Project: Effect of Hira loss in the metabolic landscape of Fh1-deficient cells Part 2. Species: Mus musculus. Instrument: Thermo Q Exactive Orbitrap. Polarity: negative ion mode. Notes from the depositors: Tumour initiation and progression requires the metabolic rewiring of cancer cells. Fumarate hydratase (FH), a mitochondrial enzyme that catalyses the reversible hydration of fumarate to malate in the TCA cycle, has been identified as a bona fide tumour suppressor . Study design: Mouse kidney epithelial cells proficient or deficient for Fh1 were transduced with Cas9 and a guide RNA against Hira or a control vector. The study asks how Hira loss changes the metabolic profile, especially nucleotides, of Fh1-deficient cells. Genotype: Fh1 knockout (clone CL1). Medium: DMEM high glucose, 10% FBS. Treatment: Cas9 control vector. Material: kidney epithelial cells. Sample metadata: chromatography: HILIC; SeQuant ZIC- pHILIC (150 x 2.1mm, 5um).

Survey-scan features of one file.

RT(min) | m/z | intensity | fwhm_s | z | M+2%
4.11 | 130.070 | 1.8e5 | 41 | - | -
4.11 | 88.004 | 1.3e5 | 35 | - | -
4.11 | 159.077 | 8.7e4 | 16 | - | -
4.13 | 148.040 | 7.6e5 | 34 | - | -
4.13 | 98.025 | 7.1e5 | 24 | - | -
4.13 | 128.030 | 6.5e5 | 20 | - | -
4.13 | 127.995 | 1.5e5 | 9 | - | -
4.13 | 364.038 | 1.4e5 | 14 | - | -
4.13 | 284.268 | 1.4e5 | 29 | - | -
4.13 | 136.040 | 8.6e4 | 48 | - | -
4.15 | 280.079 | 7.2e5 | 12 | 1 | -
4.15 | 130.082 | 3.5e5 | 6 | - | -
4.15 | 236.060 | 1.2e5 | 20 | - | -
4.15 | 119.071 | 1.2e5 | 35 | - | -
4.15 | 135.066 | 8.4e4 | 10 | - | -
4.15 | 635.189 | 8.3e4 | 16 | - | -
4.17 | 102.064 | 5.6e5 | 141 | - | -
4.17 | 129.032 | 4.1e5 | 7 | - | -
4.17 | 130.080 | 2.4e5 | 6 | - | -
4.17 | 93.019 | 1.8e5 | 47 | - | -
4.19 | 213.013 | 7.5e5 | 29 | - | -
4.19 | 96.970 | 5.7e5 | 49 | - | -
4.19 | 129.056 | 4.3e5 | 89 | - | -
4.19 | 128.043 | 2.9e5 | 14 | - | -
4.19 | 130.095 | 2.3e5 | 16 | - | -
4.19 | 128.018 | 2.0e5 | 7 | - | -
4.19 | 130.103 | 2.0e5 | 6 | - | -
4.19 | 128.026 | 1.8e5 | 10 | - | -
4.19 | 223.134 | 1.3e5 | 33 | - | -
4.19 | 130.069 | 9.8e4 | 9 | - | -
4.21 | 191.031 | 5.3e5 | 14 | - | -
4.21 | 128.060 | 1.5e5 | 13 | - | -
4.21 | 341.119 | 1.4e5 | 20 | - | -
4.21 | 235.155 | 8.1e4 | 5 | - | -
4.23 | 177.034 | 3.5e5 | 18 | - | -
4.23 | 550.212 | 2.6e5 | 24 | - | -
4.23 | 226.012 | 1.5e5 | 23 | - | -
4.23 | 581.109 | 1.1e5 | 16 | - | -
4.23 | 431.088 | 1.0e5 | 15 | - | -
4.23 | 103.015 | 9.8e4 | 9 | - | -
4.25 | 117.019 | 4.8e5 | 243 | - | -
4.25 | 128.050 | 4.6e5 | 21 | - | -
4.25 | 158.082 | 3.0e5 | 10 | - | -
4.25 | 218.103 | 1.7e5 | 19 | - | -
4.25 | 460.195 | 1.1e5 | 15 | - | -
4.25 | 297.009 | 8.9e4 | 6 | - | -
4.27 | 129.032 | 7.2e5 | 8 | - | -
4.27 | 130.091 | 4.4e5 | 13 | - | -
4.27 | 128.075 | 3.7e5 | 20 | - | -
4.27 | 130.102 | 2.1e5 | 15 | - | -
4.29 | 126.905 | 2.0e5 | 11 | - | -
4.29 | 130.129 | 1.3e5 | 9 | - | -
4.29 | 130.047 | 1.1e5 | 14 | - | -
4.29 | 82.030 | 1.1e5 | 23 | - | -
4.31 | 111.020 | 9.1e5 | 9 | 1 | -
4.31 | 73.030 | 8.8e5 | 39 | - | -
4.31 | 490.148 | 6.2e5 | 23 | 1 | -
4.31 | 80.965 | 3.2e5 | 218 | - | -
4.31 | 83.025 | 9.7e4 | 4 | - | -
4.33 | 227.961 | 5.4e5 | 21 | - | -
4.33 | 130.072 | 3.0e5 | 14 | - | -
4.33 | 368.108 | 2.1e5 | 16 | - | -
4.33 | 295.034 | 1.4e5 | 19 | - | -
4.36 | 430.085 | 4.9e5 | 21 | - | -
4.36 | 641.173 | 2.5e5 | 20 | - | -
4.36 | 701.237 | 1.7e5 | 18 | - | -
4.36 | 482.176 | 1.4e5 | 10 | - | -
4.36 | 122.025 | 1.2e5 | 14 | - | -
4.36 | 428.171 | 9.6e4 | 18 | - | -
4.36 | 145.087 | 9.2e4 | 6 | - | -
4.36 | 131.043 | 8.3e4 | 14 | - | -
4.36 | 346.126 | 8.1e4 | 8 | - | -
4.36 | 95.025 | 8.0e4 | 6 | - | -
4.38 | 366.168 | 4.8e5 | 19 | 1 | -
4.38 | 533.231 | 2.7e5 | 25 | 1 | -
4.38 | 130.095 | 1.6e5 | 9 | - | -
4.38 | 247.994 | 1.6e5 | 29 | - | -
4.38 | 228.961 | 8.1e4 | 13 | - | -
4.40 | 176.056 | 7.6e5 | 24 | - | -
4.40 | 129.056 | 4.1e5 | 74 | - | -
4.40 | 128.025 | 2.1e5 | 9 | - | -
4.40 | 269.103 | 9.1e4 | 11 | - | -
4.40 | 239.112 | 8.9e4 | 8 | - | -
4.40 | 153.092 | 8.6e4 | 10 | - | -
4.42 | 152.072 | 1.1e5 | 9 | - | -
4.42 | 510.246 | 8.5e4 | 10 | - | -
4.42 | 97.041 | 8.1e4 | 26 | - | -
4.44 | 128.021 | 5.2e5 | 10 | - | -
4.44 | 343.126 | 2.2e5 | 14 | 1 | -
4.44 | 82.030 | 9.9e4 | 21 | - | -
4.44 | 160.062 | 8.2e4 | 15 | - | -
4.46 | 302.001 | 2.7e5 | 30 | - | -
4.46 | 294.120 | 1.8e5 | 13 | - | -
4.46 | 165.077 | 1.7e5 | 14 | - | -
4.48 | 140.986 | 1.3e5 | 14 | - | -
4.48 | 219.186 | 1.2e5 | 20 | - | -
4.50 | 98.025 | 7.5e5 | 18 | - | -
4.50 | 150.017 | 5.5e5 | 40 | - | -
4.50 | 301.042 | 1.7e5 | 31 | - | -
4.50 | 191.129 | 1.0e5 | 181 | - | -
